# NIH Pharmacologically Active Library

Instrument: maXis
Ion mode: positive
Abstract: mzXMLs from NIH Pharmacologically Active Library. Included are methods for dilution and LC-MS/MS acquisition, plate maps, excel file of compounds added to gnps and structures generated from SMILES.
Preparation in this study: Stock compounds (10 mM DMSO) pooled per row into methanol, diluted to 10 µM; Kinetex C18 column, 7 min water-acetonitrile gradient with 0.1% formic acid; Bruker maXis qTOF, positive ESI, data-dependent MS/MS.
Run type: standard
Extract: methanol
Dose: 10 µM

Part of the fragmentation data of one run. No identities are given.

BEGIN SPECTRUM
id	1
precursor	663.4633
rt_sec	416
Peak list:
251.0491   10
327.0785   42
328.0798   9
383.1404   46
384.1432   16
439.2025   71
440.2046   21
495.2657   100
496.2676   29
497.2718   11
551.3256   63
552.3267   19
607.3926   15
608.3950   9
END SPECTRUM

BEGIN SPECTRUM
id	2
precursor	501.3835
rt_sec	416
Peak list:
121.0638   91
133.0953   83
137.0576   85
147.0355   91
149.0576   74
235.9308   79
250.8835   100
278.1527   77
295.1374   96
306.1873   85
381.2846   77
422.1396   96
423.9735   87
498.8613   81
END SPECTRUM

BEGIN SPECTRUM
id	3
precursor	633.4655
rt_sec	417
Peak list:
158.9659   67
159.9662   66
182.0919   100
230.8985   61
252.1113   76
292.8373   82
310.2054   79
349.1670   67
396.2393   88
397.2383   75
573.3700   70
598.0644   60
604.6240   67
623.4385   76
END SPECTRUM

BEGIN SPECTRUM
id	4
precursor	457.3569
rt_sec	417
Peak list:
71.0137   75
133.1068   100
173.1221   78
182.0570   82
182.8689   73
185.0338   80
215.1420   80
279.1062   85
295.1881   78
301.1800   89
309.2352   80
331.8663   76
402.4637   73
425.0725   91
END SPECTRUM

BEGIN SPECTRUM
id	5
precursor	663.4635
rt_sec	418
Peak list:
251.0437   9
307.1043   7
327.0780   35
328.0792   11
383.1400   44
384.1465   12
439.2025   64
440.2050   28
495.2649   100
496.2679   43
551.3251   47
552.3267   21
607.3907   19
608.3964   9
END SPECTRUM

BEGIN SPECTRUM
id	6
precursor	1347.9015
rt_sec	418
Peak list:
685.4337   100
686.4365   48
687.4390   15
END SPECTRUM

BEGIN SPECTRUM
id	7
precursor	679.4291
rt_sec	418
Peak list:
219.1749   33
220.1822   12
251.0453   12
383.1366   38
439.2045   70
440.2069   29
495.2614   100
496.2711   44
551.3273   53
552.3279   31
607.3889   71
608.3969   14
664.4562   13
677.4755   17
END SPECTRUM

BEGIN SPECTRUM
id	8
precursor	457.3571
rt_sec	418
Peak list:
157.0595   93
158.1239   86
161.0984   74
161.2071   89
189.1597   100
196.0774   75
261.1383   75
287.0456   82
314.1863   77
317.1500   68
346.0575   75
359.9677   98
361.2186   79
390.8145   72
END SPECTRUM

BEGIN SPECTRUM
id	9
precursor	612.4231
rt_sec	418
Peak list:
178.8620   100
210.0785   72
215.1186   59
223.1201   84
243.0487   59
257.0366   65
309.2492   76
314.7863   85
331.2105   66
389.2226   63
392.1849   68
429.2478   69
445.2576   63
549.3596   74
END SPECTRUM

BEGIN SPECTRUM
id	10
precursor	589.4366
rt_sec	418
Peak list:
108.0863   91
117.1024   87
179.8963   100
197.1183   96
201.0827   96
239.0933   83
257.1674   91
278.1826   83
289.0318   94
328.8169   85
339.3005   85
546.7410   85
547.6349   89
553.1774   85
END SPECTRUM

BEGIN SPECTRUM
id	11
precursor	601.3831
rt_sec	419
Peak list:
107.0494   54
149.0611   44
163.1109   100
267.1258   67
323.1821   91
376.1874   47
389.2410   65
390.2533   38
391.1175   35
447.2910   36
448.3022   39
506.3441   35
564.3843   45
599.3989   33
END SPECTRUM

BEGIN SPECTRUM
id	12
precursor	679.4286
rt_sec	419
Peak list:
327.0786   22
383.1433   32
439.2015   76
440.2032   21
495.2657   100
496.2696   36
551.3225   93
552.3307   28
553.3300   13
607.3876   57
608.3896   18
609.3989   10
663.4468   16
677.4003   12
END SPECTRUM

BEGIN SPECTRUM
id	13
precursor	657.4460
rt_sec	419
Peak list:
149.0648   24
159.0832   20
161.0800   19
163.1114   58
164.1149   24
205.1183   18
219.1754   24
259.1720   22
267.1208   100
323.1848   52
324.1895   17
415.1712   34
471.2343   30
527.3046   24
END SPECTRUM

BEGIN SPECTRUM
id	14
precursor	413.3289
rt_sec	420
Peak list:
46.0021   32
107.0851   30
121.1011   33
127.0375   33
134.0062   31
147.1191   100
183.0710   41
194.9448   39
261.1373   31
264.1047   36
269.0270   43
276.2144   31
331.0042   32
345.0920   30
END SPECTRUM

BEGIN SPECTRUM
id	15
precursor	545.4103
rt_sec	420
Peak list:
126.9725   88
147.0766   74
149.0601   98
155.8696   76
207.0511   88
219.0953   85
238.1127   74
346.6985   71
417.9791   74
418.2884   100
449.3071   88
493.5680   78
540.4536   90
543.3539   83
END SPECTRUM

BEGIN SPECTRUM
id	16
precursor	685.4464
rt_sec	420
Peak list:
384.1347   40
440.1978   63
495.2566   45
496.2635   100
497.2687   53
552.3046   41
553.3265   44
682.9194   35
END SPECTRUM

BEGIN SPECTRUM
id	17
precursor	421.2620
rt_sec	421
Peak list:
104.0627   18
125.0608   16
149.1403   15
153.0551   95
154.0567   29
171.1409   15
205.0117   15
230.0556   18
289.8412   17
291.1337   17
309.1302   36
310.1320   18
379.2977   17
421.2557   100
END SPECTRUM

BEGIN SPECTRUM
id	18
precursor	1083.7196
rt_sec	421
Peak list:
421.2564   100
422.2587   21
423.2616   5
425.2876   11
685.4307   8
686.4390   6
END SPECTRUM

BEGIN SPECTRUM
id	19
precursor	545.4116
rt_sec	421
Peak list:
109.1027   70
119.0858   81
119.1075   89
236.8398   100
258.9549   70
291.1846   92
295.0897   72
298.0339   69
329.1637   86
353.0009   80
388.2536   70
467.4331   81
496.2707   80
516.3447   69
END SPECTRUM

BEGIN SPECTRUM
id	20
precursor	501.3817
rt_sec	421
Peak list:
107.0872   3
149.0504   3
151.0761   5
159.8530   3
165.0912   9
179.0730   6
181.0970   3
181.1241   10
184.8878   3
193.0487   3
260.0032   3
372.1837   3
495.7858   3
501.3769   100
END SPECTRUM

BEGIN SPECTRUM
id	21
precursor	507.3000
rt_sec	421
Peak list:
105.0716   16
121.0656   20
133.0651   30
151.0737   38
179.0716   100
180.0722   18
197.0801   74
239.0890   17
335.1459   38
395.1677   24
396.1805   19
447.2721   29
448.2683   15
505.3460   27
END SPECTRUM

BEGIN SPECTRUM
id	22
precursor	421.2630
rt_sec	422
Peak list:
80.9887   8
153.0548   100
154.0570   10
171.0616   11
171.1376   12
191.1590   9
223.0220   10
274.1047   8
278.0877   9
309.1294   28
310.1386   14
352.6753   8
353.6691   9
354.1797   9
END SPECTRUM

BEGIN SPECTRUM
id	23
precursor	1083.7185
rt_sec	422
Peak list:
309.1300   5
421.2565   100
422.2597   29
423.2601   7
425.2866   22
685.4348   10
END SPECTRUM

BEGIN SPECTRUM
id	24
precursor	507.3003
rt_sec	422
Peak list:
91.0541   21
133.0654   31
151.0741   62
153.0571   19
153.0842   18
179.0699   77
197.0784   100
223.1494   19
239.0887   25
335.1469   26
395.1732   23
447.2749   21
449.2671   27
505.3320   30
END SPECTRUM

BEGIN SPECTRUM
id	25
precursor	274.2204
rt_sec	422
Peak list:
174.0913   16
202.1208   11
202.1463   7
203.1380   8
230.1567   14
231.1616   10
242.1476   13
243.1536   11
244.1696   20
245.1753   22
249.1376   11
258.1852   100
259.1901   56
260.1946   9
END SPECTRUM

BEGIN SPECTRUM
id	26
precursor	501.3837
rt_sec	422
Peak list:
71.0054   9
91.0541   9
147.1104   9
167.0794   10
179.0738   13
184.8860   9
197.0822   14
203.0614   10
207.1287   9
208.1353   10
331.3881   9
442.8671   9
491.7081   11
501.3777   100
END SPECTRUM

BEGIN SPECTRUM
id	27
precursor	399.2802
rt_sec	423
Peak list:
55.0044   4
125.0631   16
126.9680   5
132.1030   5
135.0404   11
153.0549   100
154.0591   16
171.0543   5
172.0648   5
216.0392   5
245.1851   5
263.0125   5
352.6830   5
353.1766   5
END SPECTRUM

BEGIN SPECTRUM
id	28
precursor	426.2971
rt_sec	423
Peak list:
128.0535   41
155.0506   29
159.1140   31
166.1622   24
179.0698   27
181.0889   28
197.0709   26
253.1743   34
260.9315   24
283.7774   32
327.0618   27
329.2286   25
410.4327   30
426.2934   100
END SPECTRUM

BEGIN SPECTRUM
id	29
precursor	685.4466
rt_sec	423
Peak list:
383.1500   56
435.2898   67
439.2000   100
442.2172   75
495.2482   55
496.2661   60
497.2715   52
629.4094   98
682.9406   62
END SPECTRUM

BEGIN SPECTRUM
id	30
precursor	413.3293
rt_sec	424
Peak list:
102.0552   38
103.9775   30
105.0334   25
113.0566   25
125.0594   31
147.1137   24
150.0459   26
153.0530   100
181.1265   26
207.7566   23
288.8459   24
324.3214   29
343.1205   30
368.8889   25
END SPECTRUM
